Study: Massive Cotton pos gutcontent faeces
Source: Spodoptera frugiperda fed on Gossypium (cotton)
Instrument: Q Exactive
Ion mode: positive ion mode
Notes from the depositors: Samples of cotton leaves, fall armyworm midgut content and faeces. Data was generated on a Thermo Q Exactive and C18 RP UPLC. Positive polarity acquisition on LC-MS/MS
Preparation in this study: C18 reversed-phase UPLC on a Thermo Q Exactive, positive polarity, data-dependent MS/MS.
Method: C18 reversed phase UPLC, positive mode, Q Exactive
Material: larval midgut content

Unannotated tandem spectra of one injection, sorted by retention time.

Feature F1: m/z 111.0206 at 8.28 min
m/e & Relative \\
56.9655 & 24 \\
60.0450 & 25 \\
78.9996 & 215 \\
79.0184 & 43 \\
87.0045 & 23 \\
88.0048 & 999 \\
97.0101 & 128 \\

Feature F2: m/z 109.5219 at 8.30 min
m/e & Relative \\
72.9379 & 20 \\
77.9994 & 757 \\
86.0069 & 29 \\
87.0046 & 999 \\
89.0089 & 22 \\

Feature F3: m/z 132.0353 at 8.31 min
m/e & Relative \\
78.9997 & 107 \\
79.0185 & 84 \\
79.9973 & 83 \\
88.0048 & 999 \\
89.0025 & 676 \\
97.0103 & 170 \\
98.0077 & 116 \\
99.0039 & 107 \\
115.9643 & 80 \\
122.0194 & 336 \\

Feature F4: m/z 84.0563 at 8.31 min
m/e & Relative \\
56.0502 & 266 \\
61.8987 & 40 \\
63.0257 & 44 \\
84.0562 & 999 \\

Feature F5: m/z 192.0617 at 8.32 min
m/e & Relative \\
68.9828 & 34 \\
82.0143 & 62 \\
86.9932 & 38 \\
100.0247 & 71 \\
110.0091 & 288 \\
123.9645 & 66 \\
128.0195 & 999 \\
146.0300 & 108 \\
151.0354 & 71 \\
169.0350 & 88 \\

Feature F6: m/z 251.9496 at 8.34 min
m/e & Relative \\
120.0810 & 677 \\
130.9668 & 448 \\
146.0600 & 189 \\
148.9770 & 566 \\
188.0706 & 358 \\
205.9289 & 219 \\
206.0810 & 999 \\
210.9394 & 307 \\
228.9508 & 472 \\
229.0012 & 93 \\

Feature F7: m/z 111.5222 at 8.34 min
m/e & Relative \\
56.9654 & 64 \\
60.0451 & 47 \\
78.9996 & 304 \\
79.0185 & 94 \\
79.9972 & 202 \\
88.0048 & 999 \\
89.0025 & 634 \\
97.0101 & 150 \\
98.0077 & 62 \\

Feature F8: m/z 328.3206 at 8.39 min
m/e & Relative \\
57.9193 & 54 \\
179.1059 & 60 \\
235.8696 & 76 \\
245.8943 & 82 \\
255.7197 & 63 \\
263.9051 & 999 \\
264.9043 & 65 \\
275.2292 & 59 \\
281.9148 & 209 \\
286.9209 & 187 \\

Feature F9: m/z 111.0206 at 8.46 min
m/e & Relative \\
56.9655 & 28 \\
60.0450 & 28 \\
78.9996 & 271 \\
79.0185 & 55 \\
88.0049 & 999 \\
97.0101 & 109 \\

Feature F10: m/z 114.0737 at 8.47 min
m/e & Relative \\
62.0245 & 49 \\
71.0297 & 147 \\
72.9378 & 54 \\
73.0475 & 999 \\
75.0268 & 20 \\
79.0549 & 20 \\
91.0012 & 79 \\
91.0580 & 947 \\
114.0740 & 61 \\

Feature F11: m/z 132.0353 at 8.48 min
m/e & Relative \\
78.9995 & 95 \\
88.0048 & 999 \\
89.0025 & 547 \\
97.0102 & 135 \\
98.0075 & 97 \\
99.0038 & 145 \\
100.0144 & 81 \\
115.9643 & 118 \\
117.9600 & 67 \\
122.0195 & 256 \\

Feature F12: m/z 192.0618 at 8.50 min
m/e & Relative \\
82.0143 & 32 \\
100.0249 & 85 \\
110.0090 & 240 \\
123.9644 & 67 \\
128.0195 & 999 \\
146.0299 & 126 \\
151.0353 & 88 \\
166.9877 & 41 \\
168.9402 & 43 \\
169.0352 & 68 \\
